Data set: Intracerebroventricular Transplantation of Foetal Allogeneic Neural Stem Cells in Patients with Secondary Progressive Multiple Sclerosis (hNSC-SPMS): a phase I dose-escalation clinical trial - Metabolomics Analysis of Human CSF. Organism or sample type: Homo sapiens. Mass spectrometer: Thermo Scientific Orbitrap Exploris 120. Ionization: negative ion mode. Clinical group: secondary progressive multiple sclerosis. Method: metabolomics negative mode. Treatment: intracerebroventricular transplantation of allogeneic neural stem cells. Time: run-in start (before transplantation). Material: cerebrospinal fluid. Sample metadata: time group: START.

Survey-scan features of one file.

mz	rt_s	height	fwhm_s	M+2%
731.0667	224	1.2e5	3	-
222.1212	224	1.1e5	3	-
932.1309	224	1.1e5	3	-
611.3296	224	1.0e5	1	-
677.4482	224	7.1e4	2	-
645.1304	225	6.0e5	3	-
341.1740	225	5.7e5	2	-
507.1216	225	5.7e5	6	-
510.3649	225	4.8e5	3	-
593.3734	225	4.8e5	7	-
425.1853	225	3.6e5	5	-
535.0988	225	2.6e5	2	-
702.5972	225	2.4e5	8	-
237.0985	225	1.4e5	7	-
114.0197	225	1.2e5	2	-
403.3248	225	1.1e5	2	-
269.2487	225	1.1e5	4	-
465.3074	225	1.1e5	3	-
589.3366	225	1.0e5	3	-
300.1025	225	1.0e5	2	-
819.1368	225	1.0e5	3	-
265.1479	225	1.0e5	2	-
160.9375	225	9.0e4	4	-
820.1377	225	8.6e4	2	-
404.3098	225	6.9e4	4	-
893.1560	225	5.8e5	5	69
253.2173	225	2.8e5	3	-
449.2945	225	2.6e5	4	-
512.3616	225	2.2e5	7	-
686.1163	225	2.0e5	2	-
117.0557	225	1.6e5	3	-
607.2025	225	1.6e5	2	-
581.1405	225	1.5e5	6	-
453.2710	225	1.5e5	3	-
803.1600	225	1.2e5	2	-
257.1757	225	1.1e5	3	-
720.1495	225	9.7e4	3	-
579.3577	225	9.4e4	2	-
779.1158	225	9.3e4	3	-
214.8593	225	9.2e4	2	-
653.4594	225	9.0e4	5	-
721.1472	225	8.8e4	1	-
187.0724	225	8.0e4	1	-
421.1485	225	7.5e4	2	-
311.1172	225	6.9e4	1	-
329.2882	225	3.8e5	2	-
351.2028	225	3.6e5	3	-
116.9724	225	2.7e5	4	-
285.0832	225	2.2e5	3	-
121.0295	225	2.0e5	3	-
687.1134	225	1.5e5	2	-
608.2034	225	1.4e5	1	-
534.3545	225	1.2e5	3	-
357.0140	225	1.1e5	4	-
657.1570	225	1.1e5	3	-
547.4221	225	1.1e5	2	-
804.1603	225	1.0e5	2	-
248.5817	225	1.0e5	2	-
140.9862	225	9.9e4	2	-
609.1997	225	9.9e4	1	-
311.0993	225	9.6e4	4	-
163.0614	225	9.3e4	2	-
207.1058	225	9.1e4	3	-
161.1003	225	8.7e4	2	-
461.3489	225	8.2e4	3	-
160.8680	225	8.0e4	2	-
279.2328	225	7.9e4	2	-
157.0507	225	7.2e4	2	-
128.0353	225	1.3e6	1	-
417.3406	225	6.1e5	3	-
473.3851	225	5.1e5	3	-
647.1273	225	3.8e5	4	-
403.3065	225	3.0e5	4	-
94.9806	225	2.8e5	2	-
520.3938	225	2.5e5	3	-
170.0071	225	2.3e5	2	-
281.2486	225	2.1e5	4	-
343.1709	225	2.1e5	5	-
407.2655	225	1.9e5	6	-
371.1383	225	1.7e5	7	-
163.0401	225	1.6e5	3	-
241.2173	225	1.5e5	16	-
241.0745	225	1.5e5	3	-
721.0931	225	1.4e5	2	-
306.1968	225	1.4e5	3	-
102.0197	225	1.3e5	1	-
198.9317	225	1.3e5	3	-
631.2468	225	1.1e5	2	-
201.9575	225	1.1e5	4	-
723.0903	225	1.1e5	2	-
156.0014	225	1.0e5	2	-
562.3964	225	9.8e4	1	-
953.1226	225	9.4e4	2	-
231.0874	225	8.2e4	3	-
313.1146	225	8.0e4	2	-
653.1437	225	7.3e4	5	-
267.2330	225	6.9e4	2	-
245.1030	225	6.8e4	2	-
201.0768	225	6.6e4	2	-
588.3420	225	6.4e4	2	-
